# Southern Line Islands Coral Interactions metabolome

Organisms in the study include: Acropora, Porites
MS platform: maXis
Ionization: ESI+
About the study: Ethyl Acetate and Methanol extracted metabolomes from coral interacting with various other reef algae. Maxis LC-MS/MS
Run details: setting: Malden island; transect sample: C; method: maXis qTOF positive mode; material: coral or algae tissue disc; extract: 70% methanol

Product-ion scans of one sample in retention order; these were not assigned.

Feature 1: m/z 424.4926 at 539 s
109.103 [82]
111.077 [79]
137.100 [72]
163.066 [72]
165.087 [75]
175.148 [78]
177.161 [92]
182.125 [81]
199.109 [75]
225.154 [78]
228.265 [76]
274.190 [81]
333.220 [90]
348.264 [73]
357.104 [76]
359.172 [76]
376.397 [87]
424.487 [999]

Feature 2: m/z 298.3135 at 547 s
111.081 [360]
145.098 [360]
173.139 [540]
184.116 [279]
184.886 [319]
185.889 [336]
189.037 [279]
189.165 [352]
198.018 [328]
214.088 [311]
219.106 [328]
231.125 [279]
249.080 [369]
250.162 [328]
253.129 [418]
256.255 [360]
296.298 [262]
298.310 [999]

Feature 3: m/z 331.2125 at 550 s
62.887 [638]
93.077 [999]
111.043 [444]
119.085 [763]
122.102 [680]
125.092 [749]
151.036 [430]
151.112 [388]
157.103 [375]
185.138 [611]
185.930 [291]
217.043 [680]
228.858 [527]
244.076 [555]
252.771 [555]
261.111 [472]
265.172 [527]
267.150 [596]

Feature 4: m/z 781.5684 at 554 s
163.142 [78]
243.743 [42]
309.173 [61]
312.326 [66]
327.166 [51]
391.281 [899]
392.284 [208]
392.414 [54]
393.294 [102]
403.367 [55]
413.266 [999]
414.266 [144]
415.270 [92]
438.502 [57]
474.356 [49]
480.341 [45]
777.572 [48]
778.573 [122]

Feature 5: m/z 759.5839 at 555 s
105.136 [37]
183.067 [34]
287.146 [48]
291.169 [35]
305.255 [37]
375.301 [37]
391.281 [999]
392.284 [373]
393.291 [152]
394.299 [68]
417.257 [53]
418.365 [51]
422.282 [43]
432.319 [37]
438.500 [83]
439.508 [46]
473.319 [57]
757.500 [63]

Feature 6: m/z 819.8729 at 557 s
338.340 [22]
360.315 [23]
391.283 [75]
413.272 [21]
438.497 [27]
451.376 [75]
452.380 [26]
479.311 [172]
480.317 [96]
480.518 [33]
481.517 [25]
482.530 [999]
483.533 [337]
484.534 [50]
485.544 [28]
486.354 [130]
487.360 [37]
573.395 [25]

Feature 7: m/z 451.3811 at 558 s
111.018 [500]
114.090 [520]
149.136 [652]
165.154 [560]
181.078 [500]
183.005 [571]
222.234 [560]
249.218 [571]
258.278 [500]
261.117 [530]
277.137 [530]
353.263 [632]
373.241 [510]
413.272 [612]
449.237 [764]
449.264 [836]
449.295 [887]
451.380 [999]

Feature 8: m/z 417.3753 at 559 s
63.944 [849]
128.106 [833]
149.029 [866]
153.087 [816]
174.217 [766]
205.187 [999]
247.129 [849]
275.201 [916]
296.091 [833]
302.222 [883]
308.179 [932]
319.194 [783]
331.149 [833]
359.183 [932]
373.237 [733]
399.245 [816]
415.283 [766]
415.318 [899]

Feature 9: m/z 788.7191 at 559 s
57.918 [97]
226.951 [109]
233.172 [86]
251.122 [92]
360.321 [214]
387.282 [124]
438.504 [124]
439.504 [192]
448.208 [89]
449.342 [109]
451.310 [111]
451.373 [999]
452.375 [230]
453.328 [114]
453.384 [105]
611.352 [84]
710.369 [92]
786.529 [101]

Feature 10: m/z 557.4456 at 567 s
95.098 [81]
230.928 [83]
283.316 [81]
284.296 [999]
285.299 [367]
286.313 [116]
417.389 [78]
497.088 [84]
501.387 [101]
511.417 [89]
523.009 [80]
554.366 [105]
555.316 [125]
555.363 [116]
555.410 [129]
555.430 [156]
555.448 [149]
557.439 [736]

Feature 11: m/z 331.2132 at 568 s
123.114 [803]
127.103 [725]
145.095 [999]
149.092 [960]
220.203 [431]
229.108 [920]
273.153 [823]
274.117 [705]
275.103 [548]
301.165 [979]
329.185 [666]

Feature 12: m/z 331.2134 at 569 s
119.088 [162]
123.076 [158]
125.098 [177]
127.076 [150]
127.117 [143]
187.104 [46]
219.129 [131]
241.954 [19]
262.257 [158]
263.848 [77]
266.724 [96]
293.171 [131]
310.732 [143]
317.267 [170]
329.190 [147]
331.210 [999]

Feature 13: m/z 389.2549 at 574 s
107.049 [75]
121.071 [103]
121.102 [93]
128.045 [75]
149.030 [99]
170.010 [79]
205.079 [77]
223.095 [99]
223.818 [89]
235.123 [81]
251.122 [87]
259.130 [101]
291.123 [81]
303.196 [95]
304.240 [85]
369.165 [83]
387.240 [83]
389.250 [999]

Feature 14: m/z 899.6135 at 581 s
215.146 [128]
346.180 [143]
401.300 [125]
420.197 [128]
466.534 [371]
467.537 [448]
468.538 [130]
480.508 [155]
481.324 [125]
481.367 [125]
482.529 [999]
483.532 [593]
484.535 [155]
510.556 [172]
605.397 [155]
896.563 [148]
897.606 [199]
899.615 [556]

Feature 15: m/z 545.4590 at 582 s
111.005 [214]
122.065 [210]
167.068 [206]
235.014 [201]
281.191 [222]
301.093 [222]
392.257 [210]
457.439 [390]
457.473 [210]
459.419 [271]
474.420 [251]
482.303 [243]
499.452 [304]
527.443 [563]
528.444 [308]
543.359 [493]
543.430 [645]
545.453 [999]

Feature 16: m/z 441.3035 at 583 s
109.066 [213]
119.084 [191]
138.065 [159]
166.084 [174]
171.005 [539]
172.011 [244]
189.023 [166]
199.218 [188]
207.064 [170]
231.167 [163]
301.003 [174]
312.334 [163]
315.153 [875]
316.167 [191]
438.260 [166]
438.502 [999]
439.506 [726]
441.297 [772]

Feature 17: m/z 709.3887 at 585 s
158.079 [252]
194.121 [257]
197.080 [243]
205.121 [229]
226.955 [289]
279.085 [843]
288.135 [358]
291.175 [261]
296.266 [252]
325.106 [238]
341.147 [257]
441.291 [358]
451.150 [252]
466.532 [999]
467.536 [573]
705.442 [261]
706.488 [408]
707.445 [701]

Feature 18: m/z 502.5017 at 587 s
158.964 [396]
209.080 [412]
319.194 [388]
337.159 [388]
347.155 [420]
347.221 [428]
349.878 [396]
363.178 [388]
390.261 [999]
391.259 [611]
393.223 [492]
406.239 [412]
415.392 [714]
471.268 [388]
499.447 [484]
500.275 [555]
500.392 [658]
500.509 [555]

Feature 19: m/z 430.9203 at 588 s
119.086 [390]
157.083 [437]
158.963 [999]
175.127 [367]
178.132 [382]
181.117 [390]
193.086 [406]
193.125 [663]
211.142 [359]
226.951 [539]
291.221 [375]
306.208 [445]
327.199 [382]
363.238 [390]
375.251 [375]
393.361 [437]
428.734 [375]
429.255 [429]

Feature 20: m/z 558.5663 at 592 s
129.081 [495]
135.005 [547]
153.080 [469]
161.094 [469]
167.103 [443]
216.915 [669]
226.950 [747]
235.129 [591]
251.195 [460]
291.126 [478]
297.164 [721]
341.221 [469]
421.352 [443]
501.342 [643]
525.344 [486]
555.376 [677]
555.450 [651]
556.438 [999]

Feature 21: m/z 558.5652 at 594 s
142.938 [519]
158.962 [754]
226.949 [999]
233.074 [548]
305.178 [548]
314.193 [538]
347.292 [509]
363.170 [548]
403.228 [725]
404.280 [500]
489.317 [500]
513.475 [500]
555.376 [577]
555.421 [842]
555.463 [822]
556.319 [764]
556.448 [636]
556.478 [509]

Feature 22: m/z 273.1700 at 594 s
95.084 [443]
121.084 [391]
176.097 [577]
186.125 [258]
273.167 [999]

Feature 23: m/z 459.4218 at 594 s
101.064 [309]
109.101 [271]
117.092 [287]
121.064 [276]
197.081 [287]
199.103 [353]
203.108 [282]
219.103 [304]
235.090 [524]
247.170 [282]
261.155 [287]
363.261 [276]
376.215 [309]
399.279 [359]
441.270 [276]
443.354 [359]
457.327 [557]
457.398 [999]

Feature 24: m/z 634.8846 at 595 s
139.074 [111]
158.963 [161]
166.096 [115]
226.951 [999]
251.125 [113]
280.157 [111]
305.205 [111]
317.248 [115]
473.474 [111]
477.317 [127]
502.384 [178]
517.383 [118]
543.417 [125]
571.522 [168]
631.450 [145]
632.433 [157]
632.449 [134]
632.496 [219]

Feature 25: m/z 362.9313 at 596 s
110.060 [191]
123.041 [323]
158.965 [826]
163.068 [191]
167.070 [184]
179.106 [176]
191.075 [209]
226.952 [393]
233.159 [294]
263.122 [191]
275.193 [217]
289.218 [209]
310.304 [187]
319.220 [213]
360.208 [264]
361.193 [353]
361.232 [617]
361.267 [999]

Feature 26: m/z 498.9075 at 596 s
125.136 [207]
130.160 [230]
158.964 [999]
226.950 [720]
237.110 [211]
285.127 [211]
305.258 [211]
321.189 [230]
361.363 [220]
385.214 [261]
409.262 [220]
441.333 [351]
478.441 [248]
496.331 [531]
496.361 [257]
496.574 [518]
496.833 [630]
497.331 [239]

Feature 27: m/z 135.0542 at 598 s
77.955 [300]
93.056 [73]
106.068 [512]
119.058 [276]
120.081 [634]
121.089 [999]
122.082 [292]
123.014 [114]

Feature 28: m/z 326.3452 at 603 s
95.091 [516]
105.050 [494]
111.043 [329]
113.117 [351]
123.081 [999]
130.121 [450]
175.075 [450]
186.219 [461]
187.069 [417]
193.078 [362]
199.146 [395]
238.250 [384]
257.268 [505]
270.276 [406]
283.144 [373]
307.314 [384]
309.332 [549]
326.344 [417]

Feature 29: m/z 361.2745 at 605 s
158.968 [805]
170.109 [558]
181.090 [623]
193.083 [610]
219.103 [649]
233.120 [532]
249.120 [532]
249.180 [688]
277.180 [597]
301.163 [610]
301.210 [623]
305.237 [610]
313.196 [584]
315.179 [649]
316.310 [571]
345.181 [532]
359.200 [999]
359.364 [571]

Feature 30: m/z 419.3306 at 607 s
109.099 [356]
123.121 [370]
132.993 [217]
149.129 [356]
165.095 [203]
221.151 [264]
291.120 [217]
293.137 [425]
305.213 [333]
306.139 [231]
309.162 [250]
349.149 [222]
357.260 [222]
359.984 [273]
361.163 [208]
400.324 [236]
417.251 [999]
417.291 [786]
